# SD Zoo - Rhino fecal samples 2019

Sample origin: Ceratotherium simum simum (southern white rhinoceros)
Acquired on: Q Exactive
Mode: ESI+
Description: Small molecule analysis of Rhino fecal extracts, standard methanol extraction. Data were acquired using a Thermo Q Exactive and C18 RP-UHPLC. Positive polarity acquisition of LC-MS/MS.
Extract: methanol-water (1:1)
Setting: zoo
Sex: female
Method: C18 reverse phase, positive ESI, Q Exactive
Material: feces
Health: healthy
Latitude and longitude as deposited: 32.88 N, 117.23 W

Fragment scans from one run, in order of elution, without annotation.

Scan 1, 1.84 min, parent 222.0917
| m/e | INTENSITY |
| ---: | ---: |
| 76.9212 | 6 |
| 84.0867 | 5 |
| 116.8580 | 6 |
| 145.8275 | 6 |
| 222.0920 | 100 |

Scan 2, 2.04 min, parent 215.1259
| m/e | INTENSITY |
| ---: | ---: |
| 84.9599 | 19 |
| 157.0262 | 62 |
| 176.7937 | 5 |
| 176.9386 | 14 |
| 181.2038 | 5 |
| 194.9494 | 6 |
| 198.1490 | 8 |
| 204.9341 | 8 |
| 215.1257 | 100 |

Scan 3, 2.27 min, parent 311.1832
| m/e | INTENSITY |
| ---: | ---: |
| 123.0438 | 13 |
| 124.0473 | 6 |
| 140.9984 | 6 |
| 141.1824 | 5 |
| 193.9420 | 6 |
| 201.0542 | 31 |
| 227.0706 | 8 |
| 293.0811 | 12 |
| 311.1835 | 100 |

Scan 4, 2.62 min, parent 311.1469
| m/e | INTENSITY |
| ---: | ---: |
| 66.9653 | 6 |
| 84.0808 | 6 |
| 123.0432 | 7 |
| 181.0836 | 6 |
| 261.8377 | 8 |
| 293.1374 | 7 |
| 311.1465 | 100 |

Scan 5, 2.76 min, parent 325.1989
| m/e | INTENSITY |
| ---: | ---: |
| 62.8913 | 5 |
| 65.0541 | 5 |
| 279.1706 | 12 |
| 289.1510 | 8 |
| 325.1992 | 100 |

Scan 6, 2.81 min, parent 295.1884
| m/e | INTENSITY |
| ---: | ---: |
| 59.9058 | 6 |
| 59.9745 | 6 |
| 76.0496 | 7 |
| 231.8586 | 8 |
| 237.1105 | 11 |
| 277.0846 | 9 |
| 277.1426 | 11 |
| 295.1887 | 100 |

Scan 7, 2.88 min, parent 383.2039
| m/e | INTENSITY |
| ---: | ---: |
| 66.9261 | 5 |
| 84.0811 | 6 |
| 354.9345 | 7 |
| 357.8139 | 7 |
| 383.2040 | 100 |

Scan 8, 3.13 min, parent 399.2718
| m/e | INTENSITY |
| ---: | ---: |
| 84.0810 | 4 |
| 180.8390 | 3 |
| 381.2621 | 5 |
| 399.2729 | 100 |

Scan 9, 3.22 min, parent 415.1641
| m/e | INTENSITY |
| ---: | ---: |
| 227.0591 | 27 |
| 245.0699 | 100 |
| 246.0729 | 5 |
| 263.0804 | 56 |
| 415.1640 | 28 |

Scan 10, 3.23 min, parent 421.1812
| m/e | INTENSITY |
| ---: | ---: |
| 84.0810 | 5 |
| 97.1010 | 4 |
| 125.0957 | 4 |
| 189.1123 | 6 |
| 233.0763 | 100 |
| 234.0797 | 5 |
| 251.0871 | 9 |
| 292.2274 | 4 |
| 355.1707 | 4 |
| 383.1643 | 34 |
| 384.1697 | 6 |
| 401.1758 | 19 |

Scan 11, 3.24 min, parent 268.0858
| m/e | INTENSITY |
| ---: | ---: |
| 107.0492 | 16 |
| 145.0648 | 4 |
| 171.0330 | 5 |
| 189.0433 | 6 |
| 209.0488 | 6 |
| 221.0967 | 6 |
| 225.0904 | 3 |
| 227.0591 | 47 |
| 228.0612 | 3 |
| 245.0699 | 100 |
| 246.0733 | 7 |
| 249.0913 | 6 |
| 263.0805 | 57 |

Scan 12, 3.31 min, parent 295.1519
| m/e | INTENSITY |
| ---: | ---: |
| 81.0703 | 5 |
| 84.0809 | 14 |
| 123.0417 | 10 |
| 151.1012 | 5 |
| 181.0832 | 6 |
| 207.0798 | 5 |
| 221.0959 | 11 |
| 231.0808 | 11 |
| 237.1106 | 9 |
| 249.0910 | 100 |
| 249.1145 | 8 |
| 249.1576 | 5 |
| 277.1422 | 5 |
| 295.1518 | 61 |

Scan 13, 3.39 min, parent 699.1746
| m/e | INTENSITY |
| ---: | ---: |
| 231.0333 | 3 |
| 249.0436 | 7 |
| 307.0645 | 3 |
| 325.0748 | 27 |
| 326.0789 | 4 |
| 343.0851 | 47 |
| 343.1241 | 4 |
| 344.0908 | 4 |
| 369.0181 | 4 |
| 369.0649 | 74 |
| 370.0688 | 9 |
| 387.0756 | 100 |
| 388.0778 | 11 |

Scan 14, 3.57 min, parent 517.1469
| m/e | INTENSITY |
| ---: | ---: |
| 101.0102 | 6 |
| 140.0677 | 7 |
| 293.0164 | 7 |
| 308.8452 | 7 |
| 334.2170 | 7 |
| 352.0042 | 7 |
| 458.0680 | 8 |
| 473.1576 | 12 |
| 508.2824 | 7 |
| 517.1464 | 100 |

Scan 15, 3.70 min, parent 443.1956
| m/e | INTENSITY |
| ---: | ---: |
| 118.0864 | 5 |
| 223.0650 | 4 |
| 241.0746 | 25 |
| 259.0855 | 100 |
| 260.0890 | 6 |
| 277.0960 | 76 |
| 278.0999 | 7 |
| 443.1956 | 35 |

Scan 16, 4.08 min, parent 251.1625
| m/e | INTENSITY |
| ---: | ---: |
| 81.0702 | 9 |
| 95.0487 | 5 |
| 95.0859 | 11 |
| 106.8961 | 4 |
| 109.1014 | 6 |
| 121.1011 | 5 |
| 123.0805 | 9 |
| 160.2090 | 5 |
| 181.1118 | 5 |
| 193.0840 | 12 |
| 215.1438 | 6 |
| 233.1528 | 7 |
| 251.1623 | 100 |

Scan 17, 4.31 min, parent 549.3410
| m/e | INTENSITY |
| ---: | ---: |
| 62.0485 | 3 |
| 63.0106 | 3 |
| 68.9254 | 3 |
| 83.9729 | 4 |
| 140.0676 | 4 |
| 227.0203 | 4 |
| 299.1759 | 47 |
| 300.1833 | 100 |
| 301.1864 | 8 |
| 381.4079 | 4 |
| 424.2582 | 5 |
| 425.2682 | 10 |
| 549.3438 | 25 |

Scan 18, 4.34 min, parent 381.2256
| m/e | INTENSITY |
| ---: | ---: |
| 81.0695 | 16 |
| 115.8989 | 21 |
| 168.8314 | 19 |
| 193.0832 | 19 |
| 209.0789 | 24 |
| 307.3120 | 19 |
| 332.8221 | 22 |
| 357.6661 | 18 |
| 381.2243 | 100 |

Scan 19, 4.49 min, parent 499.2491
| m/e | INTENSITY |
| ---: | ---: |
| 239.0950 | 3 |
| 251.0950 | 6 |
| 269.1061 | 34 |
| 287.1169 | 100 |
| 287.1495 | 5 |
| 288.1205 | 8 |
| 305.1275 | 98 |
| 306.1309 | 7 |

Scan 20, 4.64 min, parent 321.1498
| m/e | INTENSITY |
| ---: | ---: |
| 89.8842 | 2 |
| 95.0857 | 3 |
| 258.1594 | 4 |
| 290.1487 | 37 |
| 303.2389 | 2 |
| 321.1493 | 100 |

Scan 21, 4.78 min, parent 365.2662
| m/e | INTENSITY |
| ---: | ---: |
| 57.0341 | 3 |
| 65.9785 | 3 |
| 105.8656 | 4 |
| 365.2672 | 100 |

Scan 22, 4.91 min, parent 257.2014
| m/e | INTENSITY |
| ---: | ---: |
| 54.0379 | 4 |
| 131.0854 | 9 |
| 134.0965 | 12 |
| 140.0682 | 66 |
| 257.2021 | 100 |

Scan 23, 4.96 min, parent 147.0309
| m/e | INTENSITY |
| ---: | ---: |
| 97.0077 | 5 |
| 119.0492 | 3 |
| 119.0858 | 3 |
| 122.0194 | 5 |
| 123.9644 | 11 |
| 124.0150 | 100 |
| 142.0256 | 12 |
| 147.0310 | 4 |

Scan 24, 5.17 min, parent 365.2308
| m/e | INTENSITY |
| ---: | ---: |
| 54.0837 | 8 |
| 83.0103 | 9 |
| 100.1100 | 8 |
| 114.9666 | 9 |
| 133.1159 | 8 |
| 250.2951 | 10 |
| 266.7744 | 11 |
| 365.2288 | 100 |

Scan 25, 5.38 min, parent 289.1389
| m/e | INTENSITY |
| ---: | ---: |
| 90.0121 | 4 |
| 90.9768 | 54 |
| 152.9736 | 4 |
| 179.1267 | 4 |
| 198.0583 | 4 |
| 220.9353 | 13 |
| 234.0337 | 4 |
| 243.9821 | 4 |
| 289.1391 | 100 |

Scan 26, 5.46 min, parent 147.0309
| m/e | INTENSITY |
| ---: | ---: |
| 97.0076 | 5 |
| 122.0194 | 7 |
| 123.9645 | 16 |
| 124.0150 | 100 |
| 142.0256 | 11 |
| 147.0309 | 4 |

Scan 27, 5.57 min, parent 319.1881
| m/e | INTENSITY |
| ---: | ---: |
| 76.0467 | 5 |
| 140.0963 | 5 |
| 150.1662 | 6 |
| 319.1881 | 100 |

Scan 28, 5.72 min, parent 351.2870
| m/e | INTENSITY |
| ---: | ---: |
| 63.0791 | 4 |
| 123.0417 | 8 |
| 157.8358 | 4 |
| 176.0998 | 4 |
| 177.1263 | 4 |
| 293.1371 | 15 |
| 351.2873 | 100 |

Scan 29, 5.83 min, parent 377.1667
| m/e | INTENSITY |
| ---: | ---: |
| 56.9654 | 39 |
| 76.9463 | 7 |
| 86.0450 | 7 |
| 152.9531 | 8 |
| 160.1202 | 6 |
| 170.9636 | 30 |
| 188.9738 | 22 |
| 281.1792 | 13 |
| 295.1950 | 37 |
| 299.1899 | 79 |
| 313.2057 | 19 |
| 317.1992 | 33 |
| 359.1546 | 12 |
| 377.1667 | 100 |

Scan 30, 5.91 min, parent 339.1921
| m/e | INTENSITY |
| ---: | ---: |
| 123.0412 | 6 |
| 152.1689 | 5 |
| 209.0780 | 20 |
| 244.7550 | 6 |
| 321.1802 | 7 |
| 339.1903 | 100 |

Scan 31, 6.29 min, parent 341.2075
| m/e | INTENSITY |
| ---: | ---: |
| 50.9975 | 5 |
| 52.0646 | 5 |
| 62.9823 | 10 |
| 123.0419 | 14 |
| 137.0579 | 11 |
| 181.0837 | 7 |
| 209.0792 | 15 |
| 323.1960 | 9 |
| 341.2067 | 100 |

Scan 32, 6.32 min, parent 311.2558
| m/e | INTENSITY |
| ---: | ---: |
| 123.0416 | 24 |
| 124.1654 | 4 |
| 125.0212 | 6 |
| 126.1565 | 4 |
| 137.0569 | 4 |
| 179.0675 | 7 |
| 181.0836 | 11 |
| 193.0849 | 6 |
| 237.1103 | 21 |
| 253.1406 | 9 |
| 304.3308 | 6 |
| 311.2560 | 100 |

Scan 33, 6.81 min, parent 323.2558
| m/e | INTENSITY |
| ---: | ---: |
| 95.0855 | 11 |
| 113.9581 | 10 |
| 123.0419 | 15 |
| 193.0831 | 11 |
| 209.0785 | 25 |
| 235.1301 | 33 |
| 265.1048 | 34 |
| 323.2556 | 100 |

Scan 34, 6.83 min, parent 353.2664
| m/e | INTENSITY |
| ---: | ---: |
| 114.8863 | 5 |
| 123.0418 | 11 |
| 143.0224 | 5 |
| 181.0838 | 8 |
| 223.0934 | 8 |
| 353.2658 | 100 |

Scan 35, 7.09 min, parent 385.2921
| m/e | INTENSITY |
| ---: | ---: |
| 53.0193 | 3 |
| 78.0126 | 3 |
| 123.0420 | 17 |
| 137.0574 | 6 |
| 177.0680 | 4 |
| 181.0847 | 7 |
| 197.0781 | 9 |
| 215.1029 | 4 |
| 237.1109 | 5 |
| 251.1260 | 3 |
| 343.2226 | 4 |
| 348.2877 | 12 |
| 349.2921 | 4 |
| 385.2931 | 100 |

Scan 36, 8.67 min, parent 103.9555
| m/e | INTENSITY |
| ---: | ---: |
| 58.0656 | 10 |
| 60.9093 | 3 |
| 62.9295 | 100 |
| 77.0419 | 3 |

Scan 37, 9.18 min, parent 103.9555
| m/e | INTENSITY |
| ---: | ---: |
| 58.0657 | 8 |
| 62.9295 | 100 |

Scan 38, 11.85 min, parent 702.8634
| m/e | INTENSITY |
| ---: | ---: |
| 90.9767 | 43 |
| 158.9642 | 54 |
| 226.9516 | 100 |
| 294.9395 | 4 |
| 362.9280 | 13 |

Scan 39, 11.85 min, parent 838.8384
| m/e | INTENSITY |
| ---: | ---: |
| 90.9766 | 40 |
| 148.9174 | 6 |
| 155.0307 | 6 |
| 158.9642 | 58 |
| 226.9516 | 100 |
| 292.2666 | 7 |
| 305.6930 | 6 |
| 362.9263 | 16 |
| 528.9835 | 6 |
| 662.9909 | 8 |

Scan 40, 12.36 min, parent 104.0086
| m/e | INTENSITY |
| ---: | ---: |
| 60.9870 | 8 |
| 78.9973 | 16 |
| 84.9599 | 3 |
| 97.0077 | 100 |
| 99.0033 | 6 |
